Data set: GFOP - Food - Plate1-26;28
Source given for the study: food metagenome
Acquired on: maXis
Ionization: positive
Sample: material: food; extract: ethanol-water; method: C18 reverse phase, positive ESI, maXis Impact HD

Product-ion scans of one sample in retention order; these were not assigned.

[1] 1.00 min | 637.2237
                 mz  relative abundance
           292.1060                  10
           291.0995                  25
           261.1430                   5
           222.0881                   4
           205.0982                  26
           189.0758                  10
           188.0702                 100
           163.0597                   4
           162.0578                  20
           145.0303                  12

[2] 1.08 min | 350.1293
                 mz  relative abundance
           332.1191                  17
           304.1312                  10
           303.1256                   9
           225.0958                  15
           224.0908                 100
           218.0795                   9
           206.0814                  28
           152.0722                  13
           136.0717                  12
           127.0409                   9

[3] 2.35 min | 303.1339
                 mz  relative abundance
           303.1364                   8
           286.1258                   7
           285.1217                  43
           225.1011                   6
           207.0904                  12
           206.0859                   6
           196.0954                  18
           195.0924                 100

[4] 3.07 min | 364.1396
                 mz  relative abundance
           364.1439                   9
           225.0955                  16
           224.0909                 100
           206.0812                  40
           205.0491                  21
           184.1438                   8
           182.1286                  25
           147.0538                   7
           134.0569                   8
           120.0435                  13

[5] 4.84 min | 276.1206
                 mz  relative abundance
           276.1175                  46
           274.1595                  56
           234.1197                  40
           229.0911                  39
           220.1076                  49
           203.0915                  46
           196.1018                  44
           183.0915                  41
           173.1081                  43
            95.0494                 100

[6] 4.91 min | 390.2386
                 mz  relative abundance
           390.2399                  19
           137.0589                  41
           115.0686                   5
           114.0661                 100

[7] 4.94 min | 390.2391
                 mz  relative abundance
           390.2342                  28
           388.2299                   4
           388.1687                   5
           188.0726                   5
           137.0606                  44
           114.0663                 100

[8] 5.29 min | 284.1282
                 mz  relative abundance
           251.1953                   8
           250.1914                  46
           210.0907                  36
           183.0990                  11
           182.0965                 100
           181.0874                   7
           180.0802                  15
           179.1545                  18
           167.0734                  11
           165.0698                  26

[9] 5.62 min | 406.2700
                 mz  relative abundance
           309.0862                  31
           293.2104                  21
           291.0786                   5
           281.0922                  37
           275.1980                   6
           264.0836                  14
           263.0815                 100
           194.1631                   6
           193.1582                  41
           114.0668                  45

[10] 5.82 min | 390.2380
                 mz  relative abundance
           390.2389                  13
           359.2174                  15
           358.2127                 100
           293.0912                  16
           265.0981                  31
           248.0904                  10
           247.0852                  37
           222.0833                   9
           204.0749                  14
           134.0620                   9

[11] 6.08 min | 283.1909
                 mz  relative abundance
           202.0579                   4
           201.0544                 100
           173.0596                   9
           171.0444                  20
           159.0446                   5
           151.0991                   5
           143.0490                  24
           135.0438                  30
           115.0547                  19

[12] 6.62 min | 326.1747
                 mz  relative abundance
           326.1718                  14
           166.1185                  11
           165.1146                  49
           161.0597                  30
           150.0929                  22
           135.0459                   8
           132.0533                  12
           131.0490                 100
           103.0550                  26
            98.0610                  38

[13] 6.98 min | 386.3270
                 mz  relative abundance
           386.3274                 100
           369.2085                   5
           328.2561                   7
           327.2497                  23
           184.0737                   6
           144.1058                  10
           121.1037                   5
            85.0294                  74

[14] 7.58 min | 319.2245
                 mz  relative abundance
           319.2223                 100
           317.2101                  16

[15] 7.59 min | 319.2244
                 mz  relative abundance
           319.2226                 100
           317.2097                  19

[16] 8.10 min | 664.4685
                 mz  relative abundance
           664.4692                 100
           662.4404                  12
           662.3936                  17
           661.4174                  24
           623.0387                   9
           622.0297                  49
           184.0728                   6

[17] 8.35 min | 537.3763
                 mz  relative abundance
           537.3740                 100
           535.3609                  70
           534.3455                  18
           498.2747                   7
           497.2784                  18
           419.2478                   5

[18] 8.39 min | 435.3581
                 mz  relative abundance
           435.3576                 100
           388.3174                   3
           322.2865                   3
           321.2871                  13
           109.0986                   3

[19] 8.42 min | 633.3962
                 mz  relative abundance
           633.3972                 100
           631.4209                   6
           631.3819                   8
           630.3940                   2
           184.0724                   3

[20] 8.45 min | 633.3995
                 mz  relative abundance
           633.3996                 100
           631.3859                  12
           630.4037                   2

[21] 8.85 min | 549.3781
                 mz  relative abundance
           549.3749                 100
           547.3553                  18

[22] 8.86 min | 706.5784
                 mz  relative abundance
           706.5721                   7
           704.4705                  10
           703.4625                  16
           365.1063                  12
           184.0731                 100

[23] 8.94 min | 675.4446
                 mz  relative abundance
           675.4413                 100
           673.4225                  47
           672.4187                   6
           519.3493                   5
           184.0720                   7

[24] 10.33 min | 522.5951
                 mz  relative abundance
           522.5967                 100
           520.5786                   6
           365.1017                   4
           184.0761                  10

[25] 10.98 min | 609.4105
                 mz  relative abundance
           609.4086                 100
           563.5488                   7
           308.3023                   6
           282.3036                   7
           186.1209                   7

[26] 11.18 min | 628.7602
                 mz  relative abundance
           628.7590                 100
           621.4194                   5
           365.1065                   5
           313.2046                   5

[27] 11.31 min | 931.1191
                 mz  relative abundance
           931.1194                 100
           928.6301                   6
           928.1345                   3
           881.5828                   3
           823.5398                   4
           765.4875                   3
           649.4161                   6
           591.3729                   4
           575.5000                   3
           417.2448                   3

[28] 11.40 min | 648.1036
                 mz  relative abundance
           648.1041                 100
           409.2632                   7
           365.1091                   7
           337.1044                  11

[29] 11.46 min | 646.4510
                 mz  relative abundance
           644.0888                  40
           643.7612                  41
           643.4323                 100
           632.4225                  27
           632.0806                  28
           505.3411                  29
           438.7867                  25
           389.2483                  26
           365.1037                  30

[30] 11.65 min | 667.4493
                 mz  relative abundance
           667.4472                 100
           591.3672                   5

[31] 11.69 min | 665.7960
                 mz  relative abundance
           663.7853                  47
           663.4523                 100
           652.4432                  47
           394.2435                  54

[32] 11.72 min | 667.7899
                 mz  relative abundance
           667.7881                 100
           651.7779                   5
           481.3103                   6
           389.2504                   5
           351.2269                   5

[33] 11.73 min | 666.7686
                 mz  relative abundance
           666.7720                 100
           663.4604                  12
           651.7789                  15
           622.0343                   8
           533.3293                   8
           447.2975                   8
           438.2883                   9
           409.7632                   9
           389.2506                  11

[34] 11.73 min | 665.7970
                 mz  relative abundance
           663.4660                  72
           663.1161                 100
           651.4324                  85
           621.4251                  98
           496.3371                  74
           467.3158                  86
           389.2555                  93
           380.2516                  69
           371.2414                  69

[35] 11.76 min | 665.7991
                 mz  relative abundance
           663.4522                  77
           663.1130                 100
           662.7758                  84
           651.7676                  55
           622.0301                  58
           563.3861                  61
           438.2868                  77
           409.7723                  68
           409.2688                  58
           351.2269                  56

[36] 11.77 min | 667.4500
                 mz  relative abundance
           667.4543                 100
           505.3390                   7
           409.2648                   4

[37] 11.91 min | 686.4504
                 mz  relative abundance
           686.4496                 100
           684.4357                   6
           683.4304                   5
           671.1169                   8
           670.7780                   4
           533.3262                   4
           452.7818                   5
           423.7691                   5
           423.2712                   4

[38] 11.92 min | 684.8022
                 mz  relative abundance
           591.3499                 100
           475.2808                  67
           452.2871                  78
           423.2633                  73

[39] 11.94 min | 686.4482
                 mz  relative abundance
           686.4506                 100
           671.4492                   6
           670.7649                   4
           475.2921                   6
           417.2476                   6

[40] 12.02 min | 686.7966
                 mz  relative abundance
           686.8010                 100
           683.4417                   6
           679.4550                   8
           671.1214                   5
           525.3527                   6
           447.2890                   7
           389.2474                   8

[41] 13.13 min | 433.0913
                 mz  relative abundance
           366.1108                  15
           365.1070                 100
           267.0437                   9
           204.0555                   5
           203.0532                  60
           185.0420                  23
           158.9620                   5

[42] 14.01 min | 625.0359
                 mz  relative abundance
           623.0314                  17
           622.0291                 100
           540.0066                  10
           477.9895                   4
